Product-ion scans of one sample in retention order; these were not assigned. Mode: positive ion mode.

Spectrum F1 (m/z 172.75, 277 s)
54.947 (7), 55.934 (12), 56.048 (34), 56.941 (100), 58.064 (21), 70.064 (7), 72.934 (18), 72.937 (25), 83.059 (9), 84.076 (7), 84.079 (8), 96.935 (7), 97.966 (64), 98.958 (7), 98.961 (7), 100.930 (12), 100.933 (10), 102.056 (7), 107.048 (11), 110.088 (8), 121.079 (24), 121.082 (25), 126.962 (6), 126.965 (9), 126.969 (8), 134.087 (25), 135.043 (12), 136.102 (12)

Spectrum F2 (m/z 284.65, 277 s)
74.060 (6), 86.059 (11), 88.038 (7), 114.054 (15), 132.064 (100), 160.060 (63)

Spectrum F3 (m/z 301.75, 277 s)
56.047 (9), 56.049 (10), 60.043 (7), 60.046 (5), 74.058 (13), 86.057 (19), 88.037 (9), 102.050 (4), 102.053 (6), 114.053 (17), 115.054 (9), 115.057 (9), 115.060 (5), 132.063 (100), 133.066 (41), 134.068 (4), 160.058 (63), 161.061 (31), 161.072 (4), 162.059 (5), 162.062 (5)

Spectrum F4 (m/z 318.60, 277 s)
140.068 (5), 164.870 (14), 169.055 (11), 182.041 (14), 213.039 (56), 214.043 (6), 227.055 (6), 231.056 (9), 239.067 (6), 243.049 (12), 257.070 (11), 271.046 (41), 271.065 (8), 272.041 (6), 299.042 (10), 315.078 (100), 316.083 (17), 317.055 (42)

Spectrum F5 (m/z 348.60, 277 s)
112.097 (20), 112.100 (18), 113.101 (35), 113.104 (71), 187.049 (32), 195.016 (15), 195.020 (19), 197.033 (17), 197.039 (25), 213.037 (17), 215.044 (19), 215.048 (16), 227.057 (25), 245.065 (28), 245.069 (46), 245.076 (42), 254.869 (19), 258.025 (17), 258.029 (16), 273.065 (67), 285.063 (15), 285.068 (18), 303.024 (19), 303.029 (19), 331.067 (100), 331.072 (88), 332.067 (17), 347.013 (23)

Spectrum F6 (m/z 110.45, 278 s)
54.033 (4), 54.945 (4), 55.053 (5), 55.934 (75), 56.942 (88), 57.934 (18), 58.064 (74), 59.072 (22), 59.930 (6), 60.984 (5), 70.940 (4), 72.937 (100), 80.048 (4), 81.044 (7), 81.937 (15), 97.968 (9)

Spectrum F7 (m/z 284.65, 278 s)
74.059 (7), 86.059 (10), 88.038 (5), 114.053 (15), 132.064 (100), 160.060 (59)

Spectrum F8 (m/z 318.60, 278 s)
57.068 (6), 77.036 (4), 132.061 (6), 156.886 (4), 164.870 (6), 169.053 (11), 170.056 (4), 178.044 (4), 182.040 (17), 185.048 (7), 199.060 (6), 213.044 (48), 214.047 (7), 231.054 (8), 243.054 (10), 257.072 (16), 271.049 (34), 272.053 (4), 289.057 (6), 299.042 (8), 315.078 (100), 316.081 (19), 317.057 (50)

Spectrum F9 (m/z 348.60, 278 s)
73.048 (15), 112.100 (31), 113.105 (80), 164.873 (16), 171.017 (15), 187.051 (29), 197.037 (23), 199.017 (37), 213.044 (19), 215.034 (21), 245.070 (49), 258.032 (17), 259.041 (18), 273.066 (100), 285.016 (18), 285.068 (21), 303.027 (26), 303.076 (19), 313.063 (23), 327.077 (17), 331.065 (97), 332.067 (18), 342.013 (21), 347.013 (28)

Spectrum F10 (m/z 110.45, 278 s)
54.033 (4), 54.945 (5), 55.053 (5), 55.934 (75), 56.942 (100), 57.934 (16), 58.064 (65), 59.072 (21), 59.930 (6), 60.986 (5), 70.940 (4), 72.936 (89), 80.048 (5), 81.042 (6), 81.044 (9), 81.047 (4), 81.937 (14), 97.967 (8)

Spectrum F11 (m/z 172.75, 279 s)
55.932 (8), 55.934 (12), 56.049 (35), 56.052 (6), 56.941 (100), 58.064 (11), 70.063 (9), 70.958 (6), 72.937 (27), 72.939 (11), 84.075 (6), 84.079 (9), 96.935 (6), 97.968 (49), 98.961 (7), 100.930 (10), 102.052 (7), 102.056 (7), 107.044 (7), 107.048 (7), 121.080 (23), 121.085 (10), 126.966 (8), 134.087 (21), 134.090 (20), 135.040 (11), 135.043 (11), 136.102 (12)

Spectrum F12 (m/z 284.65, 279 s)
74.059 (6), 86.059 (10), 88.038 (6), 114.055 (14), 132.064 (100), 160.060 (65)

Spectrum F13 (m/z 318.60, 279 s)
153.067 (7), 164.868 (7), 169.047 (9), 169.053 (12), 169.058 (12), 182.038 (11), 182.043 (12), 213.044 (71), 213.048 (54), 231.056 (12), 243.047 (7), 243.056 (10), 257.072 (13), 271.037 (11), 271.042 (21), 271.046 (30), 271.062 (10), 289.057 (7), 299.035 (7), 299.042 (11), 299.052 (10), 315.078 (100), 316.078 (9), 316.083 (17), 316.088 (8), 317.050 (37), 317.055 (34), 317.065 (22)

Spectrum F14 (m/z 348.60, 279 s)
112.100 (35), 113.105 (94), 153.008 (19), 187.053 (35), 195.018 (20), 197.035 (36), 213.052 (20), 215.048 (39), 227.058 (19), 245.072 (58), 254.867 (18), 257.023 (17), 258.027 (20), 259.039 (23), 273.061 (90), 274.069 (19), 285.065 (19), 303.025 (32), 313.058 (20), 331.075 (100), 332.075 (18), 347.013 (26)

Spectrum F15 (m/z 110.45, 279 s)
54.033 (5), 54.945 (4), 55.053 (5), 55.934 (73), 56.049 (5), 56.941 (100), 57.934 (18), 58.064 (60), 59.071 (15), 59.931 (5), 72.936 (68), 80.049 (4), 81.043 (7), 81.937 (14), 97.968 (10)

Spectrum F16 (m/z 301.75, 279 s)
56.048 (12), 60.043 (8), 74.057 (10), 74.062 (6), 86.059 (14), 86.061 (12), 87.062 (5), 88.038 (11), 102.053 (7), 114.055 (15), 115.055 (7), 115.058 (8), 132.064 (100), 133.068 (36), 133.072 (22), 134.066 (5), 134.069 (4), 134.073 (5), 160.060 (46), 161.062 (29), 162.061 (5), 162.064 (5)

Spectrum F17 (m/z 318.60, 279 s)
71.087 (7), 132.064 (6), 155.073 (6), 164.875 (13), 169.057 (12), 172.864 (6), 182.038 (13), 185.043 (7), 213.042 (57), 214.051 (12), 215.026 (6), 231.052 (10), 239.063 (7), 243.050 (9), 243.058 (9), 255.053 (7), 257.072 (11), 271.051 (47), 289.052 (7), 299.040 (9), 315.078 (100), 316.076 (13), 317.055 (43)

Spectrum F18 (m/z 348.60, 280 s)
112.096 (22), 113.100 (36), 113.103 (55), 113.106 (57), 153.006 (19), 187.048 (31), 187.052 (32), 187.057 (26), 195.020 (20), 197.033 (27), 199.017 (21), 215.042 (18), 215.046 (20), 245.063 (17), 245.070 (68), 259.032 (21), 273.056 (33), 273.066 (70), 273.073 (56), 303.022 (21), 303.037 (23), 313.053 (19), 313.065 (21), 331.063 (50), 331.073 (100), 347.008 (16), 347.019 (21), 347.024 (18)

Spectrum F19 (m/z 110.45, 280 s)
54.032 (5), 54.945 (5), 54.947 (4), 55.053 (4), 55.934 (86), 56.048 (4), 56.941 (88), 57.934 (18), 58.064 (63), 59.072 (24), 59.928 (7), 60.985 (5), 70.065 (4), 72.937 (100), 80.047 (5), 80.049 (5), 81.043 (7), 81.937 (16), 97.967 (10), 97.969 (6), 100.933 (6)

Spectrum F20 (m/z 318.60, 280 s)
164.868 (14), 164.872 (11), 164.875 (8), 169.053 (11), 182.040 (12), 182.043 (8), 185.982 (6), 213.038 (25), 213.042 (61), 213.046 (58), 214.047 (9), 243.054 (9), 254.867 (14), 257.070 (9), 257.077 (8), 271.042 (21), 271.046 (32), 271.051 (30), 271.058 (20), 272.053 (7), 299.040 (9), 299.047 (10), 315.073 (68), 315.078 (100), 315.103 (6), 316.083 (12), 317.050 (26), 317.055 (50)

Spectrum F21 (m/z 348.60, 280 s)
73.045 (14), 112.099 (36), 113.103 (81), 153.012 (15), 169.040 (16), 187.052 (27), 195.022 (16), 197.037 (26), 199.019 (19), 213.034 (17), 213.042 (18), 215.030 (20), 215.049 (16), 227.056 (25), 245.074 (54), 258.025 (22), 259.034 (23), 273.063 (84), 274.066 (15), 285.011 (16), 285.068 (20), 303.025 (21), 313.060 (18), 331.075 (100), 332.072 (18), 347.019 (29)

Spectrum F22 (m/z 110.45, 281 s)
54.033 (5), 54.946 (5), 55.934 (85), 56.942 (100), 57.934 (19), 58.065 (66), 59.072 (18), 59.928 (6), 72.936 (79), 80.048 (4), 81.043 (7), 81.046 (5), 81.935 (14), 97.966 (8)

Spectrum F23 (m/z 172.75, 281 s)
55.933 (11), 56.049 (34), 56.942 (100), 58.064 (19), 70.064 (7), 70.957 (7), 72.936 (23), 84.079 (7), 86.059 (7), 96.935 (6), 97.966 (53), 98.957 (6), 98.960 (6), 100.929 (7), 100.932 (7), 100.934 (7), 102.053 (8), 107.047 (10), 110.088 (8), 121.077 (15), 121.080 (23), 126.963 (9), 126.966 (9), 134.087 (23), 135.042 (8), 135.046 (8), 136.104 (11), 167.145 (6)

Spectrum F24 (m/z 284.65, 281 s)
74.059 (6), 86.059 (11), 88.038 (7), 114.055 (15), 132.064 (100), 160.060 (65)

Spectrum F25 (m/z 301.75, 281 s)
56.048 (7), 60.044 (7), 74.059 (10), 86.059 (20), 88.035 (9), 88.041 (5), 102.053 (6), 114.053 (15), 115.058 (7), 132.064 (100), 133.068 (40), 134.064 (5), 134.069 (6), 160.058 (66), 160.067 (16), 161.060 (26), 161.063 (29), 162.063 (5), 162.066 (5)

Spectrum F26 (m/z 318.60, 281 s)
69.068 (7), 154.083 (7), 164.868 (8), 164.877 (8), 165.868 (7), 169.053 (20), 182.040 (17), 183.073 (7), 213.042 (56), 214.049 (10), 231.058 (11), 243.054 (11), 257.074 (13), 271.044 (47), 271.065 (11), 272.048 (7), 289.057 (8), 299.030 (7), 299.047 (11), 315.080 (100), 316.078 (17), 317.052 (52)

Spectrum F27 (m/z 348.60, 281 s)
112.096 (20), 112.099 (20), 113.106 (100), 113.109 (63), 187.048 (26), 187.051 (36), 195.018 (18), 197.031 (21), 199.011 (17), 213.050 (18), 215.046 (19), 227.058 (27), 245.065 (48), 245.070 (43), 245.078 (21), 246.077 (19), 258.030 (18), 273.056 (25), 273.065 (95), 285.065 (32), 303.020 (18), 303.027 (32), 313.065 (20), 331.062 (92), 331.073 (95), 332.075 (18), 347.011 (22), 347.016 (33)

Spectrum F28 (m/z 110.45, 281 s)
55.934 (74), 56.048 (4), 56.941 (87), 57.934 (16), 58.064 (60), 59.072 (19), 59.930 (6), 60.985 (4), 71.927 (4), 72.937 (100), 81.043 (7), 81.046 (6), 81.937 (14), 97.966 (9)

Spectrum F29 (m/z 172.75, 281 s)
55.934 (9), 55.937 (5), 56.049 (23), 56.942 (100), 58.064 (14), 58.942 (4), 70.064 (7), 72.936 (20), 84.078 (6), 96.934 (5), 96.937 (5), 97.968 (57), 98.960 (6), 100.930 (7), 102.052 (6), 102.055 (4), 102.057 (5), 107.045 (6), 107.048 (9), 110.091 (5), 120.075 (5), 121.082 (16), 126.966 (6), 126.970 (5), 134.087 (12), 134.090 (11), 135.043 (9), 136.106 (7)

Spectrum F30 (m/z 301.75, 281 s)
56.048 (9), 56.050 (9), 60.044 (8), 60.047 (6), 74.059 (13), 74.061 (12), 86.059 (14), 87.063 (4), 88.037 (9), 88.039 (12), 102.052 (6), 102.056 (6), 104.068 (4), 114.053 (19), 114.056 (19), 115.054 (7), 115.057 (10), 132.064 (100), 133.060 (6), 133.067 (38), 134.069 (6), 134.073 (5), 160.060 (60), 161.063 (29), 161.067 (23), 162.061 (5), 162.064 (5), 162.068 (5)

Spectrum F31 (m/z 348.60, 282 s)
112.096 (15), 112.099 (17), 112.102 (17), 113.104 (63), 153.010 (13), 187.053 (22), 195.020 (14), 197.039 (20), 199.015 (13), 215.042 (15), 245.067 (40), 259.032 (13), 259.039 (14), 273.054 (15), 273.063 (64), 285.061 (15), 285.073 (13), 303.020 (18), 303.027 (17), 303.034 (13), 327.079 (16), 331.070 (100), 331.075 (49), 331.083 (29), 332.075 (16), 342.010 (14), 347.013 (21), 347.026 (17)

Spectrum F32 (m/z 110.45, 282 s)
54.033 (4), 54.947 (4), 55.934 (68), 56.942 (100), 57.935 (15), 58.064 (55), 59.071 (13), 59.073 (13), 59.929 (5), 72.937 (63), 80.048 (4), 81.043 (6), 81.046 (4), 81.936 (15), 97.968 (8)

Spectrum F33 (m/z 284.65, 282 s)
74.060 (7), 86.060 (11), 88.038 (6), 114.054 (15), 132.064 (100), 160.060 (56)

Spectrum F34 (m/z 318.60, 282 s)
97.074 (6), 153.067 (9), 164.871 (12), 165.872 (6), 169.053 (13), 182.041 (18), 185.048 (6), 199.062 (6), 200.868 (6), 213.046 (65), 214.047 (10), 215.025 (6), 227.057 (10), 231.052 (8), 243.049 (13), 257.070 (11), 271.046 (43), 272.050 (11), 289.052 (6), 299.032 (10), 299.047 (13), 315.083 (100), 316.075 (21), 316.088 (12), 317.054 (51)

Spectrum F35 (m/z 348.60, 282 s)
112.094 (32), 112.097 (32), 113.101 (37), 113.106 (89), 153.010 (28), 168.030 (18), 187.047 (35), 195.020 (16), 197.033 (18), 213.041 (20), 215.044 (17), 216.044 (16), 245.060 (19), 245.069 (49), 245.074 (48), 254.864 (18), 258.023 (17), 273.063 (58), 273.070 (66), 303.024 (25), 303.029 (29), 303.076 (18), 331.070 (100), 331.082 (42), 332.072 (19), 342.010 (21), 347.013 (20), 347.018 (21)

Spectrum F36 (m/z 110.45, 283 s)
55.934 (67), 56.941 (64), 57.935 (13), 58.064 (50), 59.072 (20), 59.929 (6), 72.937 (100), 81.043 (6), 81.046 (6), 81.936 (9), 97.968 (4)

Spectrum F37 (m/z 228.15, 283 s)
55.053 (22), 56.048 (100), 58.064 (34), 72.935 (31), 72.938 (33), 77.034 (23), 77.037 (35), 79.051 (29), 79.055 (38), 84.043 (29), 86.059 (33), 91.052 (32), 93.068 (51), 102.050 (41), 102.053 (75), 107.047 (22), 111.043 (34), 113.961 (36), 113.964 (38), 114.050 (30), 132.063 (90), 137.961 (23), 137.966 (27), 155.066 (23), 160.058 (30), 165.050 (26), 200.864 (26), 207.031 (24)

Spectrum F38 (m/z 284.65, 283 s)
74.060 (6), 86.059 (10), 88.039 (6), 114.053 (15), 132.064 (100), 160.060 (60)

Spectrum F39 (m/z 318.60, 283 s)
164.870 (9), 166.869 (5), 169.056 (15), 182.037 (9), 182.049 (5), 183.067 (5), 213.046 (55), 214.040 (5), 227.055 (5), 231.047 (7), 231.056 (8), 243.056 (11), 255.050 (5), 257.072 (11), 271.048 (48), 271.064 (8), 289.059 (7), 299.042 (9), 315.075 (100), 315.103 (7), 316.080 (11), 317.057 (35)

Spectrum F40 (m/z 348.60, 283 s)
112.096 (32), 113.106 (68), 113.110 (55), 153.010 (21), 187.053 (28), 187.065 (17), 195.022 (16), 197.035 (25), 197.039 (18), 199.010 (15), 199.014 (31), 215.032 (16), 216.044 (16), 227.061 (17), 245.067 (32), 245.071 (48), 258.032 (19), 273.054 (25), 273.067 (67), 303.024 (20), 303.029 (22), 313.062 (21), 331.054 (16), 331.067 (100), 331.072 (95), 331.082 (42), 347.013 (16), 347.018 (24)

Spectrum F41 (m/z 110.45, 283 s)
54.032 (4), 55.934 (70), 56.942 (69), 57.935 (14), 58.064 (73), 59.072 (20), 59.928 (6), 59.931 (5), 60.984 (4), 70.939 (5), 70.943 (5), 72.937 (100), 80.047 (4), 81.044 (8), 81.937 (11), 97.966 (7)

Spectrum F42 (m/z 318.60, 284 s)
154.005 (6), 164.868 (7), 165.872 (9), 169.058 (12), 182.039 (15), 213.040 (68), 214.043 (10), 227.055 (6), 231.052 (7), 243.058 (9), 257.070 (8), 271.046 (48), 272.043 (7), 289.054 (8), 299.042 (10), 312.127 (7), 315.078 (100), 316.080 (12), 317.055 (49)

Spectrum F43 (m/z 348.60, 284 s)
112.097 (22), 112.100 (13), 113.104 (48), 113.109 (32), 187.048 (20), 187.051 (25), 187.055 (14), 197.033 (17), 197.037 (16), 199.012 (16), 215.046 (14), 227.060 (16), 245.065 (28), 245.069 (36), 257.070 (13), 258.025 (15), 273.054 (19), 273.058 (46), 273.065 (53), 273.070 (37), 303.025 (22), 303.037 (13), 305.029 (14), 313.060 (16), 331.070 (100), 332.075 (14), 347.013 (13), 347.018 (16)

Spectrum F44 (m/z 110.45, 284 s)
53.937 (4), 54.033 (5), 54.945 (4), 54.947 (5), 55.934 (68), 56.941 (100), 57.934 (16), 58.064 (61), 59.073 (16), 59.929 (5), 70.941 (5), 72.936 (90), 80.048 (4), 81.043 (8), 81.046 (5), 81.937 (11), 97.968 (8)

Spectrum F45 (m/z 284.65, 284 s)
74.060 (7), 86.059 (11), 88.038 (6), 114.053 (14), 132.064 (100), 160.060 (58)

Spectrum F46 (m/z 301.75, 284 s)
56.048 (12), 60.043 (9), 74.057 (13), 74.062 (7), 86.059 (21), 87.059 (5), 87.063 (7), 88.034 (4), 88.038 (9), 88.042 (4), 102.055 (10), 114.052 (24), 115.057 (11), 115.061 (4), 132.064 (100), 133.067 (56), 134.066 (5), 146.080 (5), 160.058 (63), 161.058 (23), 161.061 (37), 162.059 (5), 162.062 (6)

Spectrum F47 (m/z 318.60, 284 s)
125.072 (8), 164.872 (21), 165.870 (8), 166.869 (6), 169.053 (15), 170.055 (6), 182.045 (16), 185.982 (8), 213.044 (99), 214.043 (10), 214.051 (11), 227.060 (8), 231.054 (16), 243.065 (26), 254.869 (6), 255.057 (6), 257.074 (13), 271.049 (41), 272.050 (11), 289.066 (8), 299.040 (11), 299.052 (11), 315.075 (100), 316.083 (15), 317.052 (71)

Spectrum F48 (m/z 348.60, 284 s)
70.065 (22), 112.097 (37), 113.104 (100), 113.109 (41), 155.026 (22), 187.049 (31), 197.031 (22), 197.035 (23), 199.012 (21), 213.044 (20), 215.040 (21), 227.060 (22), 245.061 (24), 245.067 (39), 245.072 (78), 257.072 (22), 258.027 (20), 273.061 (87), 273.068 (65), 285.070 (21), 303.027 (36), 303.032 (26), 331.055 (30), 331.062 (66), 331.073 (79), 331.078 (71), 332.077 (21), 347.018 (23)

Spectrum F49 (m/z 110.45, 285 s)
53.937 (4), 54.032 (6), 54.946 (4), 55.052 (6), 55.054 (6), 55.934 (76), 56.942 (99), 57.934 (22), 57.939 (4), 58.064 (73), 59.072 (23), 59.928 (6), 59.931 (8), 60.985 (4), 70.941 (6), 71.927 (5), 72.936 (100), 80.048 (5), 81.043 (8), 81.047 (4), 81.937 (14), 93.043 (5), 97.967 (8), 100.930 (5)

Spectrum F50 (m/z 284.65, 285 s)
74.060 (6), 86.059 (11), 88.038 (6), 114.053 (15), 132.065 (100), 160.060 (62)

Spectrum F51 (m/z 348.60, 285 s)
112.095 (21), 112.098 (33), 112.101 (33), 113.106 (70), 153.005 (16), 171.019 (16), 187.046 (21), 187.055 (17), 195.020 (21), 197.033 (23), 197.037 (26), 210.044 (18), 213.044 (17), 215.049 (25), 245.070 (54), 273.061 (59), 273.068 (82), 274.067 (18), 285.061 (27), 303.023 (23), 303.032 (18), 313.061 (19), 331.073 (100), 331.078 (62), 332.073 (19), 347.008 (16), 347.014 (25), 347.019 (20)

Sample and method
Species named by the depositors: Water
Study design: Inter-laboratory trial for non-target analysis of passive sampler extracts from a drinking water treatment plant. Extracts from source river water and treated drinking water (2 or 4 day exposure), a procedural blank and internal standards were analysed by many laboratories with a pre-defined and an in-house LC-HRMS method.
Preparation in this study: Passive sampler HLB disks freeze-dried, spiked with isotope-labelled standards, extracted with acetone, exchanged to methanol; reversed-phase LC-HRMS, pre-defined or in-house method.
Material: drinking water passive sampler extract
Method: in-house method, reversed-phase LC-HRMS
Keywords: Network
